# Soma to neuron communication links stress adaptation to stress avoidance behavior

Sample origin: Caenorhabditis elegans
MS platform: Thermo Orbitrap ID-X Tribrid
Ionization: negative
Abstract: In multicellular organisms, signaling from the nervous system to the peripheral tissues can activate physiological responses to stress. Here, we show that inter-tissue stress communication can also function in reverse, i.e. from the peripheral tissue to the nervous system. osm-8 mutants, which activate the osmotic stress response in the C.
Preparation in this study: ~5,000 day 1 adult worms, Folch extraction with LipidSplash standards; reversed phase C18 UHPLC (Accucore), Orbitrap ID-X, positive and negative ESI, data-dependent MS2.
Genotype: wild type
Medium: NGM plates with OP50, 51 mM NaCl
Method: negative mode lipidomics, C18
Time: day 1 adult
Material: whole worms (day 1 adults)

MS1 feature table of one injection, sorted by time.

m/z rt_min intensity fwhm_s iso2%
361.1325 2.87 6.1e4 11 -
303.1730 2.87 6.1e4 8 -
485.2388 2.87 5.8e4 26 -
487.2550 2.89 2.7e5 14 -
567.1545 2.89 7.1e4 8 -
415.1603 2.89 5.7e4 30 -
397.1356 2.89 5.2e4 12 -
587.3069 2.89 4.9e4 21 -
330.2648 2.92 3.8e5 12 -
264.1603 2.92 2.1e5 23 -
411.2021 2.92 5.3e4 36 -
327.1082 2.92 4.9e4 33 -
368.2803 2.92 4.7e4 6 -
288.2924 2.92 4.7e4 9 -
347.1710 2.95 4.4e5 15 -
337.1426 2.95 1.6e5 11 -
423.2024 2.95 1.4e5 14 -
603.3389 2.95 1.0e5 15 -
258.1062 2.95 4.8e4 41 -
599.4163 2.95 4.7e4 8 -
460.8510 2.97 2.9e5 11 -
490.2934 2.97 1.2e5 8 -
634.3719 2.97 9.7e4 8 -
443.2089 2.97 7.0e4 12 -
311.1135 2.97 5.3e4 134 -
454.8584 3.00 1.9e5 11 -
389.3269 3.00 1.2e5 12 -
492.3091 3.00 1.0e5 18 -
462.8484 3.00 6.6e4 8 -
515.3222 3.00 5.0e4 67 -
597.2888 3.02 1.6e5 17 -
664.3826 3.05 5.7e4 17 -
421.2592 3.05 4.7e4 11 -
365.2119 3.07 2.7e5 6 -
492.2727 3.07 1.6e5 8 -
530.2884 3.07 1.3e5 8 -
340.2934 3.07 8.9e4 40 -
484.3636 3.07 7.7e4 6 -
554.3460 3.12 4.4e5 11 -
665.0609 3.12 8.2e4 6 -
333.2434 3.15 1.2e5 17 -
377.1639 3.15 1.0e5 11 -
350.2464 3.15 8.6e4 9 -
357.2042 3.15 6.5e4 11 -
353.1601 3.15 5.1e4 120 -
489.2783 3.17 1.5e5 6 -
427.1098 3.17 1.4e5 12 -
436.1539 3.17 8.5e4 9 -
734.4246 3.17 7.1e4 20 -
365.1639 3.17 7.1e4 9 -
367.0886 3.17 6.2e4 20 -
563.2709 3.20 1.0e5 24 -
642.2994 3.20 8.1e4 9 -
373.2591 3.20 6.8e4 18 -
296.2593 3.20 6.1e4 11 -
513.3428 3.20 5.0e4 17 -
560.2966 3.22 4.7e5 9 -
1006.6840 3.22 2.1e5 6 -
999.6404 3.22 1.7e5 6 -
377.2652 3.22 1.5e5 11 -
406.2959 3.22 1.2e5 12 -
475.2181 3.22 1.0e5 26 -
360.2751 3.22 8.0e4 9 -
541.3743 3.22 7.0e4 14 -
549.2914 3.22 6.8e4 53 -
559.3485 3.22 6.7e4 14 -
385.1499 3.22 6.3e4 43 -
436.3065 3.22 6.2e4 6 -
388.2054 3.22 5.6e4 55 -
742.4294 3.22 5.5e4 20 -
429.1761 3.25 6.8e4 113 -
355.2122 3.25 6.5e4 29 -
460.3275 3.25 6.1e4 9 -
590.3801 3.25 6.1e4 6 -
591.3383 3.25 5.7e4 56 -
575.3070 3.27 8.5e4 84 -
298.2386 3.27 7.5e4 14 -
603.3018 3.27 6.4e4 41 -
515.2495 3.27 5.9e4 56 -
535.3120 3.27 5.6e4 38 -
330.1637 3.27 5.2e4 21 -
404.2004 3.27 5.2e4 56 -
491.2128 3.27 5.1e4 11 -
605.2805 3.27 4.8e4 8 -
313.2746 3.30 4.2e5 23 -
669.4081 3.30 2.1e5 9 -
662.3644 3.30 2.0e5 8 -
411.2748 3.30 1.5e5 20 -
1108.7519 3.30 1.4e5 5 -
573.3896 3.30 1.0e5 9 -
1115.7965 3.30 8.7e4 6 -
519.2444 3.30 8.1e4 55 -
513.3688 3.30 7.9e4 8 -
435.1868 3.30 6.9e4 73 -
271.0822 3.30 6.7e4 33 -
563.3070 3.30 5.9e4 46 -
273.1706 3.30 5.2e4 64 -
388.3066 3.30 5.0e4 9 -
345.1187 3.30 4.7e4 72 -
402.2857 3.33 2.6e5 12 -
342.2645 3.33 1.6e5 14 -
524.2987 3.33 1.2e5 12 -
390.2857 3.33 8.0e4 14 -
399.1657 3.33 6.2e4 105 -
344.2802 3.38 2.1e5 11 -
263.2014 3.40 2.1e5 12 -
560.2965 3.43 3.3e5 6 -
678.3981 3.43 1.8e5 15 -
506.3245 3.43 1.6e5 17 -
461.2025 3.43 1.0e5 134 -
357.2643 3.43 6.5e4 56 -
575.3434 3.43 4.6e4 20 -
285.2070 3.45 1.8e5 140 -
435.1511 3.45 1.3e5 11 -
484.3316 3.45 9.4e4 9 -
531.2441 3.45 5.4e4 14 -
441.2490 3.45 4.7e4 40 -
285.2434 3.48 1.6e5 18 -
397.2225 3.48 5.6e4 12 -
415.3061 3.48 5.4e4 75 -
421.1535 3.50 3.9e5 12 -
561.3380 3.50 3.5e5 11 -
621.3580 3.50 1.8e5 6 -
624.3320 3.50 1.6e5 9 -
340.2934 3.50 1.4e5 49 -
475.2543 3.50 1.4e5 157 -
335.2589 3.50 1.1e5 8 -
664.3828 3.50 9.0e4 18 -
704.4136 3.50 5.9e4 6 -
471.3323 3.50 4.9e4 65 -
519.3170 3.50 4.8e4 17 -
509.1700 3.53 2.9e5 15 -
606.3774 3.53 2.7e5 8 -
319.2275 3.53 2.0e5 9 -
283.2277 3.53 1.8e5 31 -
513.1283 3.53 1.4e5 9 -
341.2329 3.53 1.3e5 56 -
650.3653 3.53 8.7e4 6 -
515.2858 3.53 7.4e4 30 -
457.3166 3.53 6.7e4 29 -
383.1707 3.53 6.4e4 117 -
597.4366 3.53 6.1e4 9 -
309.2433 3.53 5.9e4 104 -
327.2538 3.55 2.7e5 37 -
299.2225 3.55 1.4e5 29 -
730.4287 3.55 1.4e5 14 -
523.3271 3.55 1.2e5 8 -
447.3111 3.55 1.1e5 15 -
469.3165 3.55 9.2e4 23 -
432.2315 3.55 5.8e4 23 -
367.2485 3.55 5.6e4 102 -
301.2018 3.58 3.3e5 8 -
451.2006 3.58 3.3e5 8 -
391.1793 3.58 2.7e5 8 -
372.2752 3.58 2.4e5 9 -
465.2231 3.58 2.0e5 9 -
329.2332 3.58 1.7e5 20 -
361.1323 3.58 1.5e5 9 -
395.3163 3.58 1.4e5 40 -
487.3273 3.58 1.2e5 8 -
455.3374 3.58 1.1e5 35 -
511.3635 3.58 9.8e4 18 -
453.3215 3.58 9.0e4 18 -
513.3791 3.58 9.0e4 23 -
481.3529 3.58 9.0e4 27 -
553.4105 3.58 7.9e4 47 -
499.3636 3.58 7.7e4 56 -
438.3667 3.58 7.5e4 27 -
415.2697 3.58 7.3e4 26 -
555.4262 3.58 6.8e4 61 -
459.2957 3.58 6.5e4 17 -
530.1973 3.60 3.2e5 9 -
301.2347 3.60 2.6e5 6 -
353.3057 3.60 2.4e5 35 -
467.3737 3.60 2.4e5 46 -
301.1957 3.60 1.8e5 6 -
660.3873 3.60 1.7e5 8 -
706.4292 3.60 1.7e5 8 -
387.2746 3.60 1.6e5 18 -
412.3428 3.60 1.6e5 6 -
481.3893 3.60 1.4e5 40 -
441.3581 3.60 1.3e5 30 -
525.4157 3.60 1.3e5 46 -
369.2642 3.60 1.3e5 29 -
371.2799 3.60 1.3e5 38 -
423.3474 3.60 1.2e5 37 -
386.1943 3.60 1.2e5 8 -
569.4420 3.60 1.2e5 18 -
327.2175 3.60 1.2e5 43 -
648.3876 3.60 1.1e5 9 -
537.4153 3.60 1.1e5 14 -
385.2591 3.60 1.1e5 34 -
846.4754 3.60 1.1e5 15 -
425.2904 3.60 9.8e4 23 -
343.2486 3.60 9.5e4 49 -
398.3352 3.60 8.9e4 26 -
625.4679 3.60 8.7e4 44 -
908.5280 3.60 8.1e4 23 -
573.3288 3.60 8.0e4 17 -
419.2646 3.60 7.2e4 96 -
346.2594 3.60 7.1e4 47 -
473.2828 3.63 4.5e5 35 -
937.5136 3.63 3.6e5 6 -
474.2857 3.63 2.4e5 8 -
367.2849 3.63 2.2e5 29 -
455.3738 3.63 2.1e5 50 -
427.3424 3.63 2.1e5 20 -
469.3894 3.63 2.0e5 32 -
411.3111 3.63 2.0e5 18 -
453.3580 3.63 1.9e5 34 -
259.0821 3.63 1.9e5 184 -
325.2381 3.63 1.9e5 23 -
944.5483 3.63 1.9e5 12 -
282.2437 3.63 1.8e5 9 -
550.3149 3.63 1.8e5 6 -
383.2799 3.63 1.6e5 41 -
483.3688 3.63 1.5e5 32 -
333.1917 3.63 1.5e5 24 -
367.3214 3.63 1.5e5 55 -
469.3531 3.63 1.4e5 38 -
397.2953 3.63 1.4e5 17 -
497.3844 3.63 1.4e5 35 -
353.2693 3.63 1.3e5 38 -
523.3999 3.63 1.3e5 15 -
401.2540 3.63 1.3e5 14 -
497.3479 3.63 1.2e5 14 -
439.3425 3.63 1.2e5 34 -
512.4033 3.63 1.2e5 14 -
455.3009 3.63 1.2e5 14 -
363.1656 3.63 1.2e5 350 -
339.2536 3.63 1.1e5 38 -
385.2953 3.63 1.1e5 26 -
339.1444 3.63 1.1e5 15 -
509.3843 3.63 1.1e5 26 -
313.2019 3.63 1.1e5 58 -
414.3302 3.63 1.1e5 14 -
623.4889 3.63 1.0e5 20 -
553.4470 3.63 1.0e5 61 -
485.3843 3.63 9.8e4 20 -
409.2955 3.63 9.8e4 26 -
383.2075 3.63 9.8e4 20 -
569.4053 3.63 9.2e4 17 -
531.3172 3.63 8.5e4 44 -
315.2539 3.63 8.3e4 50 -
547.3119 3.63 8.2e4 17 -
397.2589 3.63 8.1e4 17 -
573.3429 3.63 7.7e4 8 -
539.3950 3.63 7.7e4 38 -
485.2387 3.63 7.0e4 41 -
483.3323 3.63 6.9e4 46 -
311.2589 3.66 4.2e5 17 -
355.2849 3.66 2.4e5 32 -
539.4313 3.66 1.4e5 55 -
932.5276 3.66 1.2e5 20 -
639.4835 3.66 1.1e5 21 -
399.3111 3.66 1.1e5 26 -
583.4211 3.66 8.8e4 37 -
525.3793 3.66 8.7e4 34 -
429.3216 3.66 8.6e4 30 -
499.3277 3.66 7.4e4 12 -
541.3743 3.66 7.3e4 49 -
309.2798 3.66 7.2e4 17 -
375.2384 3.66 6.7e4 90 -
295.2640 3.68 3.8e5 12 -
298.2466 3.68 2.2e5 116 -
437.3631 3.68 1.8e5 29 -
413.3267 3.68 1.8e5 40 -
327.2902 3.68 1.7e5 15 -
952.5532 3.68 9.6e4 21 -
611.4521 3.68 7.5e4 37 -
467.3374 3.68 6.5e4 15 -
526.4190 3.68 6.2e4 23 -
471.3324 3.68 5.7e4 33 -
443.3010 3.68 4.8e4 14 -
369.3006 3.71 3.1e5 40 79
409.3318 3.71 2.0e5 24 -
397.3318 3.71 2.0e5 35 -
325.2746 3.71 1.5e5 73 -
960.5434 3.71 1.3e5 32 -
604.3618 3.71 1.2e5 8 -
425.3632 3.71 1.2e5 67 -
471.3687 3.71 9.7e4 27 -
593.4782 3.71 5.4e4 27 -
462.2986 3.73 3.9e5 6 -
405.2218 3.73 3.0e5 8 -
698.2858 3.73 2.9e5 9 -
744.4451 3.73 2.9e5 8 -
548.2966 3.73 1.9e5 11 -
383.3162 3.73 1.8e5 29 -
948.5214 3.73 1.7e5 26 -
511.4000 3.73 1.7e5 27 -
517.3378 3.73 1.7e5 6 -
739.0184 3.73 1.6e5 5 -
408.3114 3.73 1.6e5 6 -
795.2726 3.73 1.5e5 6 -
491.3373 3.73 1.3e5 6 -
681.2956 3.73 1.3e5 6 -
950.5368 3.73 1.2e5 41 -
321.2044 3.73 1.1e5 6 -
720.4446 3.73 9.2e4 6 -
357.2643 3.73 8.5e4 11 -
830.4811 3.73 8.0e4 12 -
381.3005 3.73 7.4e4 27 -
828.4655 3.73 7.1e4 14 -
595.4209 3.73 6.8e4 11 -
527.3949 3.73 6.5e4 11 -
505.2286 3.73 5.7e4 40 -
667.5147 3.73 4.9e4 41 -
613.4678 3.73 4.8e4 15 -
425.3268 3.76 2.0e5 49 -
375.2748 3.76 1.9e5 11 -
493.3893 3.76 1.1e5 35 -
583.4577 3.76 9.2e4 29 -
451.3423 3.76 7.9e4 15 -
387.2384 3.76 5.2e4 15 -
323.2588 3.76 4.9e4 11 -
359.2199 3.78 4.7e5 9 -
464.3142 3.78 4.0e5 6 -
280.2281 3.78 2.0e5 6 -
439.3787 3.78 1.7e5 53 -
423.2723 3.78 1.3e5 6 -
581.4419 3.78 1.1e5 35 -
616.3613 3.78 9.9e4 15 -
961.5468 3.78 6.5e4 21 -
465.3582 3.78 5.3e4 11 -
339.1808 3.78 4.8e4 9 -
676.3803 3.81 1.8e5 6 -
590.3461 3.81 8.8e4 9 -
551.4314 3.81 8.4e4 41 -
888.5232 3.81 8.0e4 37 -
483.4051 3.81 7.8e4 53 -
945.5530 3.81 6.2e4 9 -
527.4313 3.81 6.0e4 38 -
270.2154 3.81 5.7e4 12 -
311.1133 3.81 4.8e4 17 -
692.4135 3.83 1.4e5 12 -
414.3584 3.83 1.1e5 9 -
926.5386 3.83 1.1e5 50 -
876.5041 3.83 9.5e4 9 -
567.4263 3.83 9.1e4 35 -
531.2807 3.83 6.3e4 15 -
642.3772 3.86 1.2e5 11 -
606.3407 3.86 6.7e4 15 -
770.4608 3.86 6.2e4 6 -
561.2913 3.86 5.3e4 12 -
427.3061 3.88 1.8e5 29 -
575.3455 3.88 1.2e5 9 -
520.3404 3.88 1.1e5 9 -
592.3617 3.88 1.1e5 11 -
309.2045 3.88 1.1e5 6 -
934.5423 3.88 6.5e4 20 -
288.9977 3.88 6.1e4 6 -
487.2910 3.88 5.1e4 32 -
411.3475 3.91 3.6e5 53 -
358.2958 3.91 2.1e5 11 -
860.4905 3.91 1.2e5 23 -
914.5391 3.91 9.5e4 49 -
911.5468 3.91 8.1e4 30 -
441.1074 3.91 7.3e4 20 -
475.2903 3.91 5.7e4 21 -
852.5022 3.91 5.1e4 9 -
326.2780 3.91 4.9e4 12 -
589.2862 3.91 4.7e4 17 -
509.1701 3.93 2.0e5 6 -
337.2746 3.93 1.4e5 11 -
858.4757 3.93 9.7e4 47 -
527.3586 3.93 8.6e4 9 -
390.3124 3.93 7.2e4 69 -
456.3771 3.93 6.2e4 40 -
507.2443 3.93 5.9e4 17 -
447.1868 3.93 5.9e4 67 -
309.2799 3.93 4.8e4 21 -
382.3403 3.96 1.9e5 44 -
495.4050 3.96 1.4e5 49 -
341.3057 3.96 1.1e5 43 -
467.2387 3.96 1.0e5 6 -
616.3614 3.96 8.8e4 8 -
430.3169 3.96 8.3e4 6 -
842.4809 3.96 7.6e4 43 -
313.0783 3.96 7.4e4 11 -
951.5414 3.96 6.4e4 9 -
452.3823 3.96 6.2e4 9 -
830.4814 3.96 5.6e4 27 -
892.4811 3.96 5.6e4 26 -
481.4258 3.99 9.9e4 56 -
369.2277 3.99 6.0e4 18 -
581.4784 3.99 5.6e4 26 -
441.2125 3.99 5.2e4 24 -
506.3248 4.01 3.9e5 8 -
461.3115 4.01 2.0e5 11 -
491.3375 4.01 2.0e5 6 -
463.3272 4.01 1.6e5 8 -
630.3770 4.01 1.6e5 8 -
861.4942 4.01 7.7e4 15 -
608.3931 4.04 2.8e5 8 -
335.2202 4.04 2.2e5 8 -
910.5436 4.04 1.1e5 37 -
261.1705 4.04 7.0e4 18 -
535.4365 4.04 6.8e4 47 -
859.4796 4.04 5.7e4 14 -
